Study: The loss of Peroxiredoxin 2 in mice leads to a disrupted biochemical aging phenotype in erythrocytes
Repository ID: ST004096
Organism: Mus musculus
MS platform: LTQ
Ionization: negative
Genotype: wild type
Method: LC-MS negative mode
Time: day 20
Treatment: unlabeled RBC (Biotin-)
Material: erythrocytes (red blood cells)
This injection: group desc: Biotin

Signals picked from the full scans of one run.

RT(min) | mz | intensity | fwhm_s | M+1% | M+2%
5.54 | 471.4 | 3.1e3 | 2 | - | -
5.54 | 737.2 | 3.1e3 | 2 | - | -
5.54 | 118.2 | 2.6e3 | 7 | - | -
5.55 | 341.3 | 1.2e4 | 4 | - | -
5.55 | 459.5 | 1.1e4 | 5 | - | -
5.55 | 399.3 | 1.0e4 | 11 | - | -
5.55 | 161.2 | 9.9e3 | 7 | - | -
5.55 | 871.0 | 8.5e3 | 3 | - | -
5.55 | 884.1 | 7.9e3 | 5 | - | -
5.55 | 395.4 | 7.0e3 | 6 | - | -
5.55 | 370.4 | 6.1e3 | 9 | - | -
5.55 | 796.3 | 5.8e3 | 9 | - | -
5.55 | 394.4 | 5.7e3 | 2 | - | -
5.55 | 338.5 | 5.6e3 | 5 | - | -
5.55 | 709.3 | 5.4e3 | 4 | - | -
5.55 | 384.4 | 5.2e3 | 3 | - | -
5.55 | 178.3 | 4.3e3 | 16 | - | -
5.55 | 456.0 | 4.3e3 | 4 | - | -
5.55 | 510.4 | 3.9e3 | 5 | - | -
5.55 | 746.7 | 3.1e3 | 4 | - | -
5.55 | 460.6 | 8.6e3 | 11 | - | -
5.55 | 647.9 | 7.9e3 | 3 | - | -
5.55 | 607.1 | 6.7e3 | 3 | - | -
5.55 | 393.7 | 5.8e3 | 3 | - | -
5.55 | 610.8 | 5.7e3 | 5 | - | -
5.55 | 458.5 | 5.3e3 | 4 | - | -
5.55 | 262.4 | 4.1e3 | 2 | - | -
5.55 | 707.0 | 4.1e3 | 3 | - | -
5.55 | 188.2 | 3.9e3 | 4 | - | -
5.55 | 779.3 | 3.8e3 | 3 | - | -
5.55 | 628.7 | 3.1e3 | 4 | - | -
5.55 | 631.1 | 3.0e3 | 2 | - | -
5.55 | 416.3 | 2.8e3 | 3 | - | -
5.56 | 665.9 | 1.1e4 | 5 | - | -
5.56 | 427.2 | 6.7e3 | 7 | - | -
5.56 | 732.6 | 3.9e3 | 9 | - | -
5.56 | 512.5 | 2.9e3 | 3 | - | -
5.57 | 856.3 | 1.3e4 | 3 | - | -
5.57 | 887.2 | 9.5e3 | 6 | - | -
5.57 | 844.1 | 7.8e3 | 4 | - | -
5.57 | 594.0 | 7.3e3 | 4 | - | -
5.57 | 804.2 | 4.1e3 | 4 | - | -
5.57 | 582.2 | 3.4e3 | 3 | - | -
5.57 | 836.1 | 1.3e4 | 2 | - | -
5.57 | 348.4 | 9.9e3 | 3 | - | -
5.57 | 208.2 | 9.1e3 | 3 | - | -
5.57 | 343.4 | 8.3e3 | 4 | - | -
5.57 | 387.0 | 5.5e3 | 2 | - | -
5.57 | 870.1 | 4.6e3 | 5 | - | -
5.57 | 160.2 | 4.3e3 | 5 | - | -
5.57 | 508.1 | 4.0e3 | 4 | - | -
5.57 | 890.4 | 3.7e3 | 2 | - | -
5.58 | 595.7 | 7.2e3 | 2 | - | -
5.58 | 153.1 | 4.7e3 | 5 | - | -
5.58 | 721.7 | 4.0e3 | 2 | - | -
5.58 | 580.1 | 3.9e3 | 4 | - | -
5.58 | 545.4 | 2.3e3 | 4 | - | -
5.58 | 155.1 | 8.0e3 | 12 | - | -
5.58 | 377.5 | 8.0e3 | 2 | - | -
5.58 | 464.3 | 6.4e3 | 4 | - | -
5.58 | 534.2 | 6.2e3 | 3 | - | -
5.58 | 644.6 | 6.0e3 | 6 | - | -
5.58 | 483.4 | 3.9e3 | 2 | - | -
5.58 | 693.1 | 3.9e3 | 2 | - | -
5.59 | 662.7 | 1.4e4 | 5 | - | -
5.59 | 506.3 | 1.2e4 | 5 | - | -
5.59 | 116.2 | 7.5e3 | 2 | - | -
5.59 | 622.7 | 7.0e3 | 2 | - | -
5.59 | 583.4 | 6.9e3 | 3 | - | -
5.59 | 872.1 | 6.1e3 | 4 | - | -
5.59 | 654.5 | 5.3e3 | 4 | - | -
5.59 | 387.4 | 5.0e3 | 5 | - | -
5.59 | 804.7 | 4.9e3 | 7 | - | -
5.60 | 441.4 | 1.0e4 | 4 | - | -
5.60 | 750.6 | 7.6e3 | 6 | - | -
5.60 | 552.5 | 7.1e3 | 2 | - | -
5.60 | 655.5 | 5.7e3 | 4 | - | -
5.60 | 720.6 | 5.2e3 | 6 | - | -
5.60 | 668.4 | 4.0e3 | 4 | - | -
5.60 | 476.4 | 1.1e4 | 2 | - | -
5.60 | 386.6 | 7.5e3 | 5 | - | -
5.60 | 611.7 | 3.7e3 | 5 | - | -
5.61 | 367.2 | 1.3e4 | 4 | - | -
5.61 | 794.9 | 1.3e4 | 4 | - | -
5.61 | 420.5 | 1.2e4 | 35 | - | -
5.61 | 412.5 | 1.0e4 | 3 | - | -
5.61 | 141.2 | 9.7e3 | 2 | - | -
5.61 | 393.6 | 9.3e3 | 2 | - | -
5.61 | 429.1 | 8.9e3 | 3 | - | -
5.61 | 778.7 | 8.7e3 | 5 | - | -
5.61 | 394.4 | 8.4e3 | 2 | - | -
5.61 | 162.2 | 8.1e3 | 4 | - | -
5.61 | 725.6 | 7.5e3 | 5 | - | -
5.61 | 689.8 | 7.2e3 | 6 | - | -
5.61 | 398.2 | 4.7e3 | 6 | - | -
5.62 | 492.2 | 1.3e4 | 2 | - | -
5.62 | 431.1 | 1.3e4 | 3 | - | -
5.62 | 658.1 | 1.2e4 | 3 | - | -
5.62 | 435.2 | 1.1e4 | 2 | - | -
5.62 | 122.2 | 1.1e4 | 4 | - | -
